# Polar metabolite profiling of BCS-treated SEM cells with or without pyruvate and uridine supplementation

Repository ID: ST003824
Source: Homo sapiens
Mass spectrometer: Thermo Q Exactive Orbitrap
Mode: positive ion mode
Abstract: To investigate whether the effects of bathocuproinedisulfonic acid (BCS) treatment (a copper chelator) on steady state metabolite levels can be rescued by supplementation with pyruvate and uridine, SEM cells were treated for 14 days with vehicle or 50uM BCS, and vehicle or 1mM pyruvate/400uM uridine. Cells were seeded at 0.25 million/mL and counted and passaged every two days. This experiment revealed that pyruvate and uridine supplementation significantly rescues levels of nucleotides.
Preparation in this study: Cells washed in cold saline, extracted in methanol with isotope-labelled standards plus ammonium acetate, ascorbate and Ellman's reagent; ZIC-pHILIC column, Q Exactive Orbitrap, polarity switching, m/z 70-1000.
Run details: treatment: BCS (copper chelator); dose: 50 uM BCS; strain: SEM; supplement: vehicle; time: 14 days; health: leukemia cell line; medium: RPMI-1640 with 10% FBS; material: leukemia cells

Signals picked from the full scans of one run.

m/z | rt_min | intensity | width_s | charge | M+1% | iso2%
487.003 | 3.72 | 2.4e5 | 15 | 1 | 27 | -
359.107 | 3.72 | 2.3e5 | 13 | - | - | -
446.017 | 3.72 | 2.3e5 | 64 | - | - | -
111.055 | 3.72 | 2.1e5 | 15 | - | - | -
146.117 | 3.72 | 1.6e5 | 18 | - | - | -
385.047 | 3.72 | 1.0e5 | 26 | - | - | -
721.500 | 3.72 | 1.0e5 | 91 | - | - | -
450.971 | 3.72 | 8.9e4 | 37 | - | - | -
446.035 | 3.72 | 6.8e4 | 10 | - | - | -
442.910 | 3.72 | 6.6e4 | 44 | - | - | -
308.278 | 3.72 | 5.2e4 | 10 | - | - | -
509.921 | 3.72 | 4.7e4 | 7 | - | - | -
99.055 | 3.72 | 4.0e4 | 9 | - | - | -
150.055 | 3.74 | 1.4e5 | 13 | - | - | -
171.076 | 3.74 | 1.0e5 | 19 | - | - | -
272.112 | 3.74 | 9.4e4 | 21 | - | - | -
242.284 | 3.74 | 8.2e4 | 34 | - | - | -
481.940 | 3.74 | 7.1e4 | 34 | - | - | -
175.144 | 3.74 | 5.5e4 | 26 | - | - | -
476.003 | 3.74 | 4.5e4 | 7 | - | - | -
448.230 | 3.74 | 4.1e4 | 12 | - | - | -
447.011 | 3.77 | 9.0e4 | 51 | - | - | -
177.065 | 3.77 | 4.5e4 | 10 | - | - | -
377.143 | 3.79 | 7.7e4 | 23 | - | - | -
311.185 | 3.79 | 4.8e4 | 29 | - | - | -
445.726 | 3.84 | 1.1e5 | 28 | 2 | 82 | -
229.081 | 3.84 | 8.2e4 | 50 | - | - | -
271.063 | 3.84 | 6.8e4 | 31 | - | - | -
365.205 | 3.84 | 6.4e4 | 89 | - | - | -
294.115 | 3.84 | 5.4e4 | 38 | - | - | -
235.153 | 3.84 | 5.3e4 | 28 | - | - | -
832.234 | 3.84 | 4.2e4 | 16 | - | - | -
166.086 | 3.84 | 4.1e4 | 21 | - | - | -
449.967 | 3.87 | 4.6e5 | 70 | - | - | -
474.007 | 3.87 | 3.6e5 | 70 | - | - | -
143.081 | 3.87 | 1.5e5 | 16 | - | - | -
226.074 | 3.87 | 1.1e5 | 18 | - | - | -
181.016 | 3.87 | 8.2e4 | 12 | - | - | -
722.503 | 3.87 | 7.5e4 | 40 | - | - | -
167.033 | 3.87 | 5.5e4 | 7 | - | - | -
157.072 | 3.87 | 5.0e4 | 16 | - | - | -
245.193 | 3.87 | 5.0e4 | 43 | - | - | -
87.104 | 3.87 | 4.3e4 | 7 | - | - | -
201.024 | 3.89 | 1.3e5 | 22 | - | - | -
115.050 | 3.89 | 5.5e4 | 32 | - | - | -
185.117 | 3.89 | 5.0e4 | 34 | - | - | -
331.146 | 3.91 | 9.0e4 | 22 | - | - | -
258.073 | 3.91 | 6.2e4 | 64 | - | - | -
119.085 | 3.91 | 5.4e4 | 12 | - | - | -
276.070 | 3.91 | 5.2e4 | 19 | - | - | -
356.278 | 3.91 | 4.0e4 | 29 | - | - | -
270.060 | 3.94 | 5.3e5 | 32 | - | - | -
213.087 | 3.94 | 3.8e5 | 51 | - | - | -
199.027 | 3.94 | 3.7e5 | 19 | - | - | -
509.921 | 3.94 | 1.9e5 | 10 | - | - | -
111.493 | 3.94 | 1.3e5 | 76 | - | - | -
257.062 | 3.94 | 7.6e4 | 32 | - | - | -
90.546 | 3.94 | 6.0e4 | 41 | - | - | -
186.149 | 3.94 | 4.9e4 | 19 | - | - | -
506.254 | 3.94 | 4.7e4 | 21 | - | - | -
276.195 | 3.94 | 4.7e4 | 21 | - | - | -
459.991 | 3.94 | 4.6e4 | 21 | - | - | -
227.102 | 3.94 | 4.2e4 | 53 | - | - | -
200.091 | 3.94 | 4.1e4 | 21 | - | - | -
411.942 | 3.96 | 2.1e5 | 66 | - | - | -
140.107 | 3.96 | 6.7e4 | 21 | - | - | -
384.293 | 3.96 | 5.4e4 | 13 | - | - | -
191.067 | 3.96 | 5.4e4 | 19 | - | - | -
132.065 | 3.96 | 4.3e4 | 13 | - | - | -
227.127 | 3.96 | 4.2e4 | 21 | - | - | -
230.065 | 3.99 | 4.1e5 | 16 | - | - | -
103.050 | 3.99 | 8.1e4 | 16 | - | - | -
445.732 | 3.99 | 7.9e4 | 26 | - | - | -
277.200 | 3.99 | 5.9e4 | 21 | - | - | -
257.089 | 3.99 | 5.2e4 | 12 | - | - | -
253.179 | 3.99 | 5.1e4 | 85 | - | - | -
173.055 | 3.99 | 4.6e4 | 25 | - | - | -
446.008 | 4.01 | 4.8e5 | 73 | - | - | -
172.060 | 4.01 | 3.9e5 | 19 | - | - | -
175.082 | 4.01 | 3.0e5 | 15 | - | - | -
232.081 | 4.01 | 2.6e5 | 16 | - | - | -
155.045 | 4.01 | 1.2e5 | 26 | - | - | -
177.054 | 4.01 | 4.2e4 | 15 | - | - | -
150.112 | 4.04 | 1.5e5 | 13 | - | - | -
446.221 | 4.04 | 9.7e4 | 29 | - | - | -
197.128 | 4.04 | 7.5e4 | 28 | - | - | -
211.096 | 4.04 | 5.5e4 | 25 | - | - | -
162.076 | 4.04 | 4.3e4 | 32 | - | - | -
154.049 | 4.04 | 4.2e4 | 18 | - | - | -
752.549 | 4.04 | 4.2e4 | 16 | - | - | -
446.002 | 4.06 | 2.4e5 | 16 | - | - | -
428.949 | 4.06 | 2.2e5 | 51 | - | - | -
212.055 | 4.06 | 7.1e4 | 19 | - | - | -
252.997 | 4.06 | 5.1e4 | 91 | - | - | -
418.945 | 4.06 | 4.5e4 | 40 | - | - | -
159.149 | 4.09 | 5.9e4 | 18 | - | - | -
208.169 | 4.09 | 5.2e4 | 22 | - | - | -
161.066 | 4.09 | 4.9e4 | 12 | - | - | -
841.940 | 4.11 | 3.3e5 | 60 | - | - | -
157.097 | 4.11 | 1.5e5 | 31 | - | - | -
215.066 | 4.11 | 1.3e5 | 38 | - | - | -
843.937 | 4.11 | 1.2e5 | 50 | - | - | -
482.403 | 4.11 | 6.6e4 | 124 | - | - | -
196.060 | 4.11 | 6.0e4 | 16 | - | - | -
256.092 | 4.11 | 5.9e4 | 9 | - | - | -
261.241 | 4.11 | 5.4e4 | 15 | - | - | -
241.154 | 4.11 | 5.0e4 | 19 | - | - | -
305.268 | 4.11 | 4.4e4 | 9 | - | - | -
157.086 | 4.11 | 4.3e4 | 19 | - | - | -
293.174 | 4.11 | 4.2e4 | 69 | - | - | -
412.934 | 4.13 | 1.6e5 | 62 | - | - | -
515.410 | 4.13 | 6.2e4 | 25 | - | - | -
144.174 | 4.13 | 5.6e4 | 16 | - | - | -
283.189 | 4.13 | 4.7e4 | 66 | - | - | -
155.070 | 4.16 | 6.7e4 | 59 | - | - | -
268.103 | 4.16 | 5.6e4 | 9 | - | - | -
294.053 | 4.16 | 5.2e4 | 38 | - | - | -
216.195 | 4.16 | 4.7e4 | 16 | - | - | -
174.112 | 4.16 | 4.2e4 | 38 | - | - | -
281.139 | 4.16 | 4.2e4 | 50 | - | - | -
445.718 | 4.18 | 7.4e4 | 15 | - | - | -
476.004 | 4.18 | 4.9e4 | 7 | - | - | -
130.050 | 4.21 | 4.3e5 | 7 | - | - | -
400.253 | 4.21 | 5.6e4 | 47 | - | - | -
481.940 | 4.21 | 5.3e4 | 10 | - | - | -
243.060 | 4.21 | 5.1e4 | 64 | - | - | -
141.066 | 4.21 | 5.1e4 | 42 | - | - | -
112.039 | 4.23 | 7.2e4 | 10 | - | - | -
285.071 | 4.23 | 5.0e4 | 20 | - | - | -
137.096 | 4.23 | 4.2e4 | 51 | - | - | -
74.060 | 4.26 | 2.4e5 | 16 | - | - | -
335.104 | 4.26 | 2.3e5 | 20 | 1 | 23 | -
151.086 | 4.26 | 8.1e4 | 60 | - | - | -
114.055 | 4.26 | 6.1e4 | 18 | - | - | -
71.085 | 4.26 | 5.2e4 | 56 | - | - | -
164.055 | 4.26 | 4.8e4 | 12 | - | - | -
240.152 | 4.26 | 4.2e4 | 28 | - | - | -
502.003 | 4.26 | 4.0e4 | 10 | - | - | -
445.725 | 4.28 | 1.0e5 | 34 | 2 | 87 | -
175.089 | 4.28 | 7.4e4 | 20 | - | - | -
90.108 | 4.28 | 5.2e4 | 25 | - | - | -
326.252 | 4.28 | 5.0e4 | 32 | - | - | -
380.983 | 4.28 | 4.4e4 | 18 | - | - | -
308.278 | 4.28 | 4.1e4 | 12 | - | - | -
259.080 | 4.31 | 1.4e5 | 56 | - | - | -
314.146 | 4.31 | 5.5e4 | 107 | - | - | -
144.065 | 4.31 | 5.0e4 | 70 | - | - | -
228.122 | 4.31 | 4.6e4 | 60 | - | - | -
230.247 | 4.31 | 4.6e4 | 37 | - | - | -
215.138 | 4.31 | 4.4e4 | 20 | - | - | -
155.081 | 4.33 | 2.2e5 | 20 | - | - | -
446.026 | 4.33 | 9.3e4 | 20 | - | - | -
290.123 | 4.33 | 5.6e4 | 22 | - | - | -
685.196 | 4.33 | 5.5e4 | 34 | - | - | -
246.114 | 4.33 | 5.1e4 | 22 | - | - | -
844.939 | 4.33 | 5.1e4 | 9 | - | - | -
276.195 | 4.33 | 5.0e4 | 20 | - | - | -
169.122 | 4.33 | 4.6e4 | 35 | - | - | -
137.070 | 4.33 | 4.6e4 | 31 | - | - | -
212.149 | 4.33 | 4.2e4 | 12 | - | - | -
158.190 | 4.35 | 2.2e5 | 19 | - | - | -
384.293 | 4.35 | 6.4e4 | 6 | - | - | -
450.972 | 4.35 | 6.4e4 | 23 | - | - | -
337.002 | 4.35 | 5.0e4 | 9 | - | - | -
174.076 | 4.35 | 4.8e4 | 16 | - | - | -
388.252 | 4.35 | 4.8e4 | 16 | - | - | -
315.121 | 4.35 | 4.3e4 | 28 | - | - | -
335.005 | 4.38 | 1.0e5 | 12 | - | - | -
461.358 | 4.38 | 5.2e4 | 15 | - | - | -
167.033 | 4.38 | 4.3e4 | 42 | - | - | -
355.004 | 4.38 | 4.2e4 | 10 | - | - | -
343.294 | 4.38 | 4.1e4 | 22 | - | - | -
143.081 | 4.40 | 4.2e5 | 19 | - | - | -
90.108 | 4.40 | 6.7e4 | 7 | - | - | -
239.066 | 4.43 | 2.4e5 | 7 | - | - | -
137.059 | 4.43 | 1.8e5 | 15 | - | - | -
203.055 | 4.43 | 7.3e4 | 19 | - | - | -
90.547 | 4.43 | 6.2e4 | 47 | - | - | -
222.122 | 4.43 | 4.6e4 | 63 | - | - | -
235.169 | 4.43 | 4.2e4 | 57 | - | - | -
869.936 | 4.45 | 1.2e5 | 76 | - | - | -
336.325 | 4.45 | 6.2e4 | 37 | - | - | -
172.169 | 4.48 | 4.8e4 | 12 | - | - | -
283.174 | 4.48 | 4.6e4 | 13 | - | - | -
221.138 | 4.50 | 4.2e4 | 10 | - | - | -
177.054 | 4.50 | 4.2e4 | 16 | - | - | -
338.340 | 4.52 | 4.1e5 | 70 | 1 | 27 | -
210.133 | 4.52 | 3.4e5 | 18 | - | - | -
414.027 | 4.52 | 3.2e5 | 34 | - | - | -
446.002 | 4.52 | 2.3e5 | 28 | - | - | -
141.113 | 4.52 | 1.2e5 | 13 | - | - | -
414.221 | 4.52 | 9.8e4 | 25 | - | - | -
140.107 | 4.52 | 8.5e4 | 7 | - | - | -
90.108 | 4.52 | 8.2e4 | 12 | - | - | -
216.123 | 4.52 | 6.9e4 | 31 | - | - | -
381.991 | 4.52 | 6.0e4 | 9 | - | - | -
422.975 | 4.52 | 4.9e4 | 7 | - | - | -
400.240 | 4.52 | 4.4e4 | 25 | - | - | -
328.009 | 4.52 | 4.1e4 | 60 | - | - | -
842.942 | 4.55 | 1.2e5 | 59 | - | - | -
